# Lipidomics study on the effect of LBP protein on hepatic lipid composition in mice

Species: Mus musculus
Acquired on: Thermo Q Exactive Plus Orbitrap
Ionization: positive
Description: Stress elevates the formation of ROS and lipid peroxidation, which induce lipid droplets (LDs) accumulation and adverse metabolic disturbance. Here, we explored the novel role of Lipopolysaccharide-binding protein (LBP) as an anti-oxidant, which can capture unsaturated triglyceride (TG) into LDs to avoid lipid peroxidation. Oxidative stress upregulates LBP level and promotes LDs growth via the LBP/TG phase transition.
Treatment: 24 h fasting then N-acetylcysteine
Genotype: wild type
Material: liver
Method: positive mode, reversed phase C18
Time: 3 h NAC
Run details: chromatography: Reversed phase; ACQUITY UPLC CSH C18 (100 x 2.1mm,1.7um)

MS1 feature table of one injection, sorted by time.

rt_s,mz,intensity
171,900.7983,1.1e6
171,370.3672,8.5e5
172,464.3127,4.6e6
172,1444.9536,2.2e6
172,532.3359,9.1e5
173,504.3051,9.2e6
173,285.2205,1.8e6
173,520.2797,8.1e5
175,482.3560,2.1e6
175,985.6206,1.8e6
175,1466.9349,7.5e5
177,563.5501,9.1e5
179,282.2785,7.2e6
180,508.3391,4.9e6
180,533.2788,3.9e6
180,282.2210,1.5e6
180,270.3148,1.4e6
180,884.6143,8.8e5
181,530.4048,8.4e5
184,716.5481,3.6e6
184,706.5059,8.0e5
185,717.5445,1.4e7
185,733.5183,3.8e6
185,690.5323,3.6e6
185,707.5027,3.2e6
185,713.5108,2.8e6
185,709.5396,1.7e6
185,536.3011,1.3e6
185,353.2655,1.2e6
185,686.5734,1.2e6
185,437.1927,9.9e5
185,732.5214,7.9e5
186,457.4719,1.5e6
186,508.3745,9.5e5
186,313.2730,7.6e5
188,228.1954,1.2e6
190,670.3091,9.9e5
193,356.3515,1.5e6
193,416.3727,1.1e6
194,743.5601,6.6e6
194,759.5343,1.8e6
194,742.5647,1.4e6
194,735.5553,9.4e5
196,739.5265,2.4e6
196,441.2517,1.7e6
196,379.2812,1.4e6
196,765.5426,1.3e6
196,415.2356,1.0e6
197,510.3912,1.4e7
197,532.3730,7.8e6
197,504.3052,7.6e6
197,344.2610,4.3e6
197,576.3417,2.2e6
197,232.0610,9.7e5
197,854.5519,8.0e5
197,760.5821,7.6e5
198,544.3379,7.0e6
198,488.3105,5.0e6
198,526.2913,1.9e6
198,502.2909,1.5e6
198,806.5687,1.4e6
198,969.7294,1.4e6
198,758.5688,1.2e6
198,536.4067,1.2e6
198,810.5990,9.9e5
198,947.6445,9.2e5
198,476.2745,8.5e5
199,943.7135,1.9e6
199,370.2766,7.5e5
200,558.3884,9.2e5
202,408.3077,5.2e6
202,424.2816,1.3e6
202,250.1773,1.2e6
202,532.3384,9.0e5
203,542.3210,5.6e6
203,566.3207,3.9e6
203,590.3212,3.1e6
203,534.2953,1.7e6
203,782.5673,1.5e6
203,780.5504,1.3e6
203,828.5474,1.0e6
203,804.5499,9.2e5
203,808.5810,8.8e5
205,468.3453,1.3e6
207,539.3491,1.1e6
215,398.4351,1.4e6
217,565.3642,7.9e5
224,328.3204,1.3e6
235,552.4018,1.9e6
235,455.3337,1.3e6
242,454.3884,3.0e6
246,431.3124,5.2e6
246,447.2866,7.8e5
247,790.5580,1.2e6
249,447.3073,1.8e6
250,510.3549,2.3e6
251,482.3234,3.5e6
251,454.2921,1.4e6
251,480.3080,1.0e6
251,394.2621,9.2e5
253,310.3097,9.9e5
253,536.3704,9.6e5
253,526.2919,8.3e5
254,872.7687,7.6e5
256,319.2625,1.3e6
256,782.5683,1.2e6
256,758.5682,1.1e6
256,806.5683,1.1e6
256,780.5508,9.0e5
256,810.5987,7.9e5
256,786.5985,7.6e5
257,518.3210,7.1e6
257,546.3522,5.8e6
257,544.3381,2.0e6
257,542.3209,1.7e6
257,812.5407,1.4e6
257,566.3209,1.3e6
257,590.3212,1.0e6
257,810.5259,7.8e5
258,558.4357,4.2e6
260,613.4436,1.3e6
260,232.0611,1.0e6
260,838.5578,9.9e5
260,568.3388,9.8e5
260,788.5425,8.9e5
261,763.5649,3.7e6
261,769.6425,1.5e6
261,762.5672,8.9e5
261,500.4665,7.9e5
263,746.5946,6.1e6
263,769.5729,5.8e6
263,485.5033,4.9e6
263,443.2672,4.0e6
263,765.6020,2.9e6
263,801.5753,2.1e6
264,742.6363,3.3e6
264,381.2967,2.6e6
264,557.4419,1.2e6
264,850.5227,9.4e5
264,741.6397,8.1e5
265,721.3556,2.2e6
265,716.4003,1.6e6
267,359.3147,1.2e6
267,341.3042,8.1e5
268,770.5759,2.6e6
268,429.2969,2.0e6
268,424.3408,8.8e5
268,423.3361,7.6e5
269,413.2654,3.8e6
269,768.5774,1.4e6
269,785.5469,9.8e5
271,391.2834,4.5e6
273,436.3413,1.3e6
278,456.4404,1.1e7
278,312.3254,7.6e5
282,300.2714,2.6e6
282,295.2626,9.1e5
283,538.4225,1.4e6
283,449.3520,1.2e6
283,263.2365,7.7e5
286,755.5593,3.2e6
287,338.3409,1.8e6
287,480.2772,1.5e6
287,738.5326,9.6e5
289,498.2876,1.5e6
289,407.3848,1.1e6
290,494.3598,1.6e6
290,426.3568,1.5e6
293,454.3881,1.2e6
294,643.2917,9.2e6
294,694.3989,9.1e6
294,665.3478,6.0e6
294,679.3628,3.2e6
294,659.2660,2.6e6
294,684.3183,2.1e6
294,301.2279,9.6e5
295,1286.6686,1.3e6
295,731.3930,1.1e6
295,1263.5931,1.1e6
295,680.3846,9.1e5
300,496.3749,1.3e6
302,490.4247,9.7e5
303,567.3791,1.2e6
306,574.4371,6.4e6
306,473.3172,4.5e6
306,518.3752,3.5e6
306,560.4217,2.5e6
310,488.4455,9.5e5
332,867.5155,2.7e6
332,889.4971,2.2e6
332,580.4327,1.9e6
334,385.2728,6.4e6
334,668.5100,2.3e6
334,912.5730,2.2e6
335,774.5629,2.4e6
337,645.4337,2.4e6
346,675.6756,1.3e7
346,528.4978,1.2e6
347,643.4186,2.4e6
347,407.3150,1.2e6
347,360.3229,1.1e6
347,762.5056,1.1e6
347,624.4475,9.8e5
347,810.5275,8.7e5
347,778.5003,8.5e5
347,573.4117,8.4e5
349,774.5631,5.6e6
349,361.2729,4.7e6
349,822.5628,4.0e6
349,843.5157,4.0e6
349,638.4627,2.2e6
349,814.5579,2.2e6
349,586.4678,2.1e6
349,790.5583,1.7e6
349,482.3236,1.2e6
349,786.5274,1.2e6
349,796.5098,1.1e6
349,925.5184,1.1e6
349,816.5728,1.1e6
349,640.4785,9.5e5
349,825.5059,9.2e5
350,590.4412,2.7e6
350,865.4973,1.4e6
351,496.3390,4.5e6
351,798.5627,3.5e6
351,524.3703,2.5e6
351,796.5459,2.4e6
351,780.5520,1.4e6
351,612.4239,1.4e6
351,806.5681,1.2e6
351,520.3395,1.1e6
351,758.5680,1.0e6
351,782.5674,8.7e5
351,573.4503,8.3e5
351,232.0610,7.6e5
353,513.5346,5.0e6
353,820.5459,3.1e6
353,518.3210,2.7e6
353,546.3524,1.6e6
353,627.4231,1.5e6
353,840.5707,1.3e6
353,544.3385,1.3e6
353,872.7685,9.5e5
353,876.7982,9.2e5
353,812.5420,8.7e5
354,886.5569,5.9e6
354,844.5493,1.4e6
354,798.5250,1.4e6
354,874.7835,1.3e6
354,846.5601,1.1e6
354,542.3211,8.7e5
354,898.7834,8.3e5
354,879.7395,7.7e5
356,629.4389,1.9e6
356,622.4672,1.1e6
356,624.4832,1.0e6
356,387.2893,9.8e5
356,669.4697,9.7e5
356,613.4447,8.9e5
356,454.2920,8.5e5
356,611.4282,8.4e5
357,955.5677,7.7e6
357,961.6493,4.7e6
357,297.2781,2.7e6
357,772.5472,2.1e6
357,794.5298,1.8e6
357,976.6628,1.3e6
358,337.2728,1.5e7
358,385.2728,1.4e7
358,819.5154,1.1e7
358,841.4970,3.2e6
358,801.5049,2.8e6
358,451.3674,1.5e6
359,864.5730,1.7e6
359,1655.0494,1.1e6
359,863.4797,9.4e5
361,568.4560,8.1e5
365,606.4751,1.1e6
365,630.4423,7.8e5
366,652.5153,1.3e6
368,783.5917,9.7e5
368,340.3566,9.1e5
375,670.4681,1.9e6
375,566.4534,1.4e6
376,812.5423,6.4e6
376,698.4993,3.0e6
376,361.2728,2.3e6
376,795.5157,1.8e6
376,667.4973,1.2e6
376,840.5728,1.2e6
376,817.4976,1.1e6
376,754.5609,1.0e6
376,740.5468,1.0e6
378,886.5577,4.1e6
378,387.2887,1.1e6
378,869.5313,8.5e5
379,820.5466,1.0e6
380,822.5633,3.3e6
380,780.5526,9.1e5
382,328.3025,9.8e5
384,702.5063,1.8e6
386,788.5424,8.2e6
386,337.2729,6.6e6
386,798.5629,3.1e6
386,771.5156,2.6e6
386,816.5733,1.7e6
386,793.4976,1.5e6
386,780.5161,1.3e6
389,802.5367,2.0e6
389,852.5526,1.1e6
390,524.4062,7.9e5
391,752.5215,1.5e6
391,620.4914,1.1e6
393,778.5371,3.9e6
393,862.5579,1.8e6
398,774.5630,1.6e6
398,888.5733,1.6e6
400,701.4772,1.0e6
401,666.4943,2.7e6
401,638.4626,1.9e6
401,900.5580,1.4e6
401,776.2308,9.1e5
401,623.5033,7.5e5
402,726.5295,6.6e6
402,653.4408,6.2e6
402,697.4777,3.3e6
402,675.4225,1.6e6
402,387.2884,1.3e6
402,691.3965,1.3e6
404,711.4932,2.6e6
404,556.5287,2.4e6
404,632.4821,2.0e6
404,814.5569,1.8e6
404,475.2964,8.2e5
404,618.4642,8.1e5
404,576.4160,8.0e5
408,778.5368,5.1e6
408,802.5364,1.2e6
408,802.5931,1.1e6
408,850.5356,8.1e5
409,828.5523,6.5e6
409,655.4904,1.3e6
409,694.5613,9.6e5
409,666.5299,7.5e5
410,838.5574,1.1e7
410,798.5630,4.8e6
410,339.2886,2.8e6
410,385.2728,2.4e6
410,821.5312,2.3e6
410,866.5879,1.5e6
410,843.5128,1.4e6
410,447.3461,1.0e6
410,876.5580,7.5e5
412,796.5480,1.0e6
412,492.4037,7.9e5
413,822.5656,2.3e6
413,634.5045,1.4e6
413,820.5469,1.3e6
413,606.4725,8.5e5
413,690.5668,8.5e5
415,864.5733,2.1e6
415,1372.7924,1.1e6
415,824.5778,1.1e6
415,762.5271,7.6e5
416,608.4644,3.1e6
416,826.5931,1.6e6
416,653.4748,1.0e6
417,900.5500,2.4e6
417,812.5408,9.4e5
419,776.5184,2.5e6
419,786.5050,2.3e6
419,728.5215,2.3e6
419,802.5939,1.4e6
419,442.3530,1.1e6
421,429.3718,5.3e6
421,448.3902,1.0e6
424,556.5288,9.5e6
424,840.5727,2.5e6
425,772.5481,7.8e6
425,814.5575,5.1e6
425,627.4229,2.4e6
425,797.5308,1.4e6
425,587.4297,1.4e6
425,794.5300,1.3e6
427,675.5431,7.0e6
427,800.5180,4.3e6
427,650.4991,3.4e6
427,541.5657,3.3e6
427,361.2728,1.6e6
427,706.5609,7.9e5
427,697.5255,7.7e5
428,622.4674,1.5e6
430,788.5419,1.5e7
430,599.5028,7.4e6
430,900.5575,6.5e6
430,623.5028,3.1e6
430,771.5164,2.9e6
430,816.5739,1.5e6
430,793.4964,1.4e6
431,822.5625,2.6e6
